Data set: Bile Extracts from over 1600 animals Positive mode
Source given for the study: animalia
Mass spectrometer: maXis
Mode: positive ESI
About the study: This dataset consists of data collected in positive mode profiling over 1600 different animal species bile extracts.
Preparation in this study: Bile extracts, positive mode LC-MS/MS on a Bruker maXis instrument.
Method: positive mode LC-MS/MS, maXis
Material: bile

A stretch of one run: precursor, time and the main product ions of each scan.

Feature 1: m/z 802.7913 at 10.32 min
strong (>30%): 158.9632 226.9510
medium (5-30%): 135.0030 160.0321 177.0448 200.9511 227.9580 256.9553 270.9695 294.9370 324.8685 362.8738 362.9203 392.8819 430.8543 430.8946 458.9597
weak (<5%): 120.0051 282.2920 329.2405 406.1258

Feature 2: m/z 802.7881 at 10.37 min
strong (>30%): 226.9517
medium (5-30%): 158.9600 200.9444 216.9191 256.9158 270.9536 270.9812 294.9287 310.8935 362.9203 393.8817 430.8877 430.9213 472.8960
weak (<5%): 135.0049 158.9274 184.0770 204.9926 227.9566 243.0639 256.9438 258.9203 260.9321 308.9625 326.8990 336.8962 414.1729 418.9799 430.8571

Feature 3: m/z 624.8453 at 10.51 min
strong (>30%): 216.9224 226.9492 622.0295
medium (5-30%): 158.9603 200.9514 217.9227 218.9217 340.3593 373.9641 393.9852 432.9623 455.9829 475.9934 477.9735 540.0024 557.9984 621.8837 622.5589 623.0215
weak (<5%): 125.9936 188.0262 216.8699 238.9011 294.9321 312.0483 430.9077

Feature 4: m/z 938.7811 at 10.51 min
strong (>30%): 226.9511
medium (5-30%): 158.9596 200.9525 270.9909 294.9399 336.8932 336.9257 362.9255 416.9431 430.8787 430.9095 432.9177 462.8691 464.9137 498.9081 499.9080 528.8572 566.8856 569.8083 624.8383

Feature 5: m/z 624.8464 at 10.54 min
strong (>30%): 158.9611 622.0262
medium (5-30%): 216.8900 216.9219 218.9247 226.9135 226.9513 292.9315 331.9426 333.9335 475.9732 540.0071 558.0203 559.5311 623.0153
weak (<5%): 106.9605 125.9492 147.9823 175.0336 200.9360 200.9571 216.8661 284.9871 312.2928 336.9208 411.9659 539.9536 541.9917 622.9517

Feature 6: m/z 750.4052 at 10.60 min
strong (>30%): 709.3828 710.3851 711.3917
medium (5-30%): 135.0080 158.9630 200.9526 216.9208 226.9492 362.9368 616.5156 616.5536 709.2396 711.2273 712.3516
weak (<5%): 158.9919 176.0623 211.0084 226.0195 226.8728 242.7737 243.9075 270.9767 271.9779 352.8972 610.9877 693.3321 694.1208 710.2462

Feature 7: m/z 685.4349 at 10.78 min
strong (>30%): 685.4337
medium (5-30%): 158.9584 162.0469 206.8948 213.0142 218.9119 226.9516 243.9388 244.8760 276.9417 298.0278 300.1278 416.9648 479.2327 617.5294 619.4941

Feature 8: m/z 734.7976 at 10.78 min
strong (>30%): 158.9656 226.9506
medium (5-30%): 134.9917 162.0477 200.9532 243.9602 244.9674 248.9917 252.9629 270.9837 294.9371 326.8988 362.8971 362.9416 461.8753 668.6051

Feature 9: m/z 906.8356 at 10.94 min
strong (>30%): 226.9514 362.9266
medium (5-30%): 158.9627 228.9565 243.9380 294.9347 363.9247 430.9152 498.8884
weak (<5%): 148.0401 201.9625 227.9554 298.0266 336.9235 404.8640 431.9223 454.0565 498.8469 538.8622 836.6663 837.6800

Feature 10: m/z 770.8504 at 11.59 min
strong (>30%): 226.9511
medium (5-30%): 158.9644 227.9543 294.9459 362.9252 430.9203
weak (<5%): 132.9751 135.0006 201.0492 226.8985 228.9634 296.9067 296.9541 363.9033 435.0905 498.9080

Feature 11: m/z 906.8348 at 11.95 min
strong (>30%): 226.9504 362.9236
medium (5-30%): 158.9662 294.9421 298.0266 430.9121
weak (<5%): 226.8768 297.9827 356.0717 362.8604 496.2156 498.8935 499.9270

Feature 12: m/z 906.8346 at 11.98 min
strong (>30%): 226.9519
medium (5-30%): 158.9618 228.9633 294.9381 362.8681 362.9229 430.9046 498.8651 498.9057
weak (<5%): 159.9659 227.9549 250.1990 267.9507 295.9471 358.9499 362.8092 363.9341 364.9330 431.9223 438.9608 566.9029

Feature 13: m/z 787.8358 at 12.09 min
strong (>30%): 226.9518
medium (5-30%): 133.1042 158.9347 158.9642 159.9719 176.0500 184.0706 200.9533 218.9193 243.9406 244.9873 294.9364 329.1125 362.9250 379.8705 379.9233 380.9537 430.8776 446.9858 484.8376 516.9166

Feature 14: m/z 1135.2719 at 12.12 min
strong (>30%): 226.9520 1133.2581 1135.2704
medium (5-30%): 158.9673 216.9211 222.0769 225.0396 241.0888 242.0787 294.9348 299.0562 300.0642 301.0486 336.9250 352.8953 355.0401 359.0366 362.9244 379.8729 420.8826 430.9116 634.8997 702.7967 1133.1168
weak (<5%): 226.9101 239.0974 243.9378 295.1100 298.0938 388.8373 389.9796 402.8228 519.0069 543.1399 702.8866 954.8873

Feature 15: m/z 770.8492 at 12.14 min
strong (>30%): 226.9510
medium (5-30%): 158.9625 294.9413 362.9161
weak (<5%): 158.9166 158.9361 159.9659 200.9496 216.9287 226.8783 227.9395 243.9413 253.0706 294.8856 352.8945 363.3384 410.8493 430.8515 430.8947 430.9180 438.8471

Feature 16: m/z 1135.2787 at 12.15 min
strong (>30%): 1133.2771 1135.2726
medium (5-30%): 158.9622 226.9529 1133.0623 1133.1257
weak (<5%): 216.9140 226.9071 239.0941 294.9126 294.9427 298.0380 299.0645 329.2507 352.8996 354.8927 362.9280 368.8834 388.9590 420.8655 422.8858 430.9056 447.9055 498.9052 522.8525 546.8994 556.8466 564.8917 592.8160 634.8679 660.7932 692.8504 719.8494 729.0156 1132.9211 1133.0122

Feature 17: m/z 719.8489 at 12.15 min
strong (>30%): 158.9622 226.9518
medium (5-30%): 107.9650 175.9523 200.9529 216.9189 228.9625 243.9405 294.9377 311.9207 379.9198
weak (<5%): 123.1160 147.1199 150.1261 218.9156 227.9513 245.9520 282.2796 309.9745 310.1543 310.9345 311.3073 362.9211 380.9619 430.9071

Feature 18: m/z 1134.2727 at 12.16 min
strong (>30%): 1134.2812
medium (5-30%): 158.9617 226.9525
weak (<5%): 200.9547 216.9149 218.9142 225.0279 226.8842 240.0991 294.9003 294.9353 299.0632 300.0654 311.9182 352.8925 355.0135 355.0645 357.0720 361.0104 362.9261 417.0432 420.8831 421.9005 431.0820 438.8811 472.9015 590.8112 641.8248 658.8310 668.8456 761.8250 792.7955

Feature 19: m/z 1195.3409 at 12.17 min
strong (>30%): 226.9519
medium (5-30%): 158.9645 226.9090 243.9428 270.9771 271.9853 294.9412 336.9233 341.2570 362.9237 379.8274 379.9116 420.8861 430.8817 430.9113 437.8709 446.9138 447.9018 474.9066 498.9086 500.9117 514.8994 515.8920 546.8483 583.8569 650.8646 651.8427 652.9006 719.8234 770.8489 787.7894 788.8613 855.7905 984.2497

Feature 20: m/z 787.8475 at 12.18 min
strong (>30%): 164.0066 184.0722 226.9505
medium (5-30%): 120.9668 145.9990 158.9644 159.9639 175.9566 184.0286 200.9421 227.9556 242.9430 243.9431 294.9346 310.9293 311.9326 362.9225 379.9139 404.9234 487.2274 487.2676 623.5044 645.4838 646.4960 743.4580 744.4520
weak (<5%): 135.0761 146.9837 217.2012 310.8459 378.9240 430.9192 447.8989 492.7807 502.8987 647.4686

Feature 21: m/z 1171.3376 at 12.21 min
strong (>30%): 226.9532
medium (5-30%): 158.9613 216.9258 226.8796 294.9343 352.8616 362.9169 404.9312 420.8515 420.8961 422.8802 430.9218 472.8943 488.8728 490.8245 498.8689 498.9067 556.8674 557.8801 559.8633 566.8496 566.8818 624.8452 626.7258 626.8519 634.8601 676.8791 692.8182 692.8589 760.8307 762.7881 896.7679 896.8250 964.8014 1032.7576 1038.1953

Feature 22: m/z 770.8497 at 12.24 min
strong (>30%): 226.9506
medium (5-30%): 158.9626 294.9364 362.9226 430.9121
weak (<5%): 227.9524 228.9541 498.8902 566.8892

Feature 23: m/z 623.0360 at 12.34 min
strong (>30%): 393.9708 477.9928 540.0039 558.0157 623.0359
medium (5-30%): 125.9898 158.9645 206.9732 246.9304 268.9913 269.9408 287.9401 289.9361 290.9388 311.9507 329.9649 331.9250 331.9544 351.9464 352.9439 353.9525 371.9679 395.9707 413.9746 415.9716 416.9725 455.9939 475.9888 478.9867 494.0081 539.8981 541.0148 557.8714 557.9524 559.0212
weak (<5%): 414.9420

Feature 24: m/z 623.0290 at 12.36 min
strong (>30%): 475.9885 477.9879 540.0132 558.0192 623.0286
medium (5-30%): 267.9450 289.9414 311.9417 331.9478 333.9597 349.9612 351.9565 393.9687 395.9767 413.9709 415.9730 416.9637 455.9872 457.9774 478.9966 539.8945 541.0128
weak (<5%): 125.9918 248.9221 266.9267 269.9341 274.9382 291.9417 308.9317 329.9604 353.9478 354.9295 373.9746 411.9835 478.9595 559.0058

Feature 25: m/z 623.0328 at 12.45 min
strong (>30%): 477.9900 540.0057 558.0173 623.0328
medium (5-30%): 206.9706 287.9417 289.9407 290.9300 309.9411 311.9405 329.9554 331.9524 333.9471 351.9573 373.9484 393.9689 395.9672 411.9848 413.9771 415.9738 455.9876 457.9735 475.9982 478.9856 539.9102 541.0067
weak (<5%): 204.9760 269.9367 291.9372 308.9393 352.9492 353.9525 394.9534 414.9641 559.0162 602.0256

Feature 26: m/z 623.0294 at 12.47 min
strong (>30%): 477.9900 540.0060 558.0185 623.0350
medium (5-30%): 245.9353 289.9435 331.9510 351.9636 391.9779 393.9705 413.9749 415.9720 455.9435 455.9915 457.9871 475.9960 540.9994
weak (<5%): 125.9890 247.9345 269.9359 291.9435 309.9550 311.9505 329.9526 349.9685 352.9441 353.9611 373.9618 395.9710 416.9553 456.9980 478.9626 478.9930 494.0049 559.0298 602.0293

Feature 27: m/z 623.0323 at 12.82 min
strong (>30%): 477.9890 540.0045 558.0165 623.0320
medium (5-30%): 125.9914 287.9471 289.9444 290.9252 291.9378 331.9544 351.9588 352.9445 353.9533 373.9632 393.9709 413.9762 415.9710 455.9848 457.9852 475.9950 541.0085 559.0222
weak (<5%): 247.9335 248.9799 269.9352 292.9207 309.9459 311.9465 329.9562 349.9639 371.9714 391.9720 395.9653 416.9579 477.0005 478.9932

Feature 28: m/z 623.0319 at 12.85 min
strong (>30%): 477.9902 540.0069 558.0182 623.0310
medium (5-30%): 289.9419 331.9535 351.9618 353.9587 393.9692 413.9759 415.9747 455.9869 457.9844 475.9940 541.0100
weak (<5%): 204.9749 269.9402 287.9478 290.9247 291.9354 311.9465 333.9455 352.9399 373.9662 395.9667 478.9809 539.9018 559.0178

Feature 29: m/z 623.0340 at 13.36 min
strong (>30%): 477.9897 540.0065 558.0159 623.0314
medium (5-30%): 289.9457 331.9526 351.9585 393.9712 413.9786 415.9726 455.9871 457.9781 475.9936 541.0116
weak (<5%): 204.9710 269.9385 287.9473 290.9272 291.9396 309.9564 311.9444 329.9590 333.9497 349.9656 353.9561 373.9660 391.9780 395.9677 416.9615 478.9743

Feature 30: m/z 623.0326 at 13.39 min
strong (>30%): 477.9891 540.0060 558.0151 623.0318
medium (5-30%): 289.9441 290.9303 311.9484 331.9546 351.9630 353.9572 393.9723 413.9745 415.9708 455.9846 457.9814 475.9960 541.0099
weak (<5%): 125.9896 245.9379 247.9332 248.9833 269.9379 274.9327 287.9514 291.9414 309.9490 329.9576 333.9478 352.9439 373.9644 395.9674 411.9809 416.9629 477.0017 478.9903 559.0192

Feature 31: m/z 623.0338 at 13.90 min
strong (>30%): 477.9895 540.0063 558.0159 623.0334
medium (5-30%): 287.9475 289.9418 290.9305 331.9540 351.9592 393.9697 395.9653 413.9781 415.9713 455.9872 457.9836 475.9922 541.0051 559.0203
weak (<5%): 125.9937 204.9741 269.9365 291.9341 292.9243 309.9495 311.9452 329.9563 333.9500 349.9609 352.9488 353.9577 354.9425 373.9645 414.9749 416.9642 478.9843

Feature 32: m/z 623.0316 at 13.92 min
strong (>30%): 477.9911 540.0063 558.0170 623.0309
medium (5-30%): 125.9915 287.9475 289.9431 331.9523 351.9578 373.9677 393.9698 395.9641 413.9737 415.9705 455.9830 457.9830 475.9939 478.9881 541.0129
weak (<5%): 245.9317 248.9789 269.9349 290.9278 291.9358 309.9460 311.9493 329.9565 333.9471 352.9446 353.9579 391.9757 411.9829 414.9624 559.0199
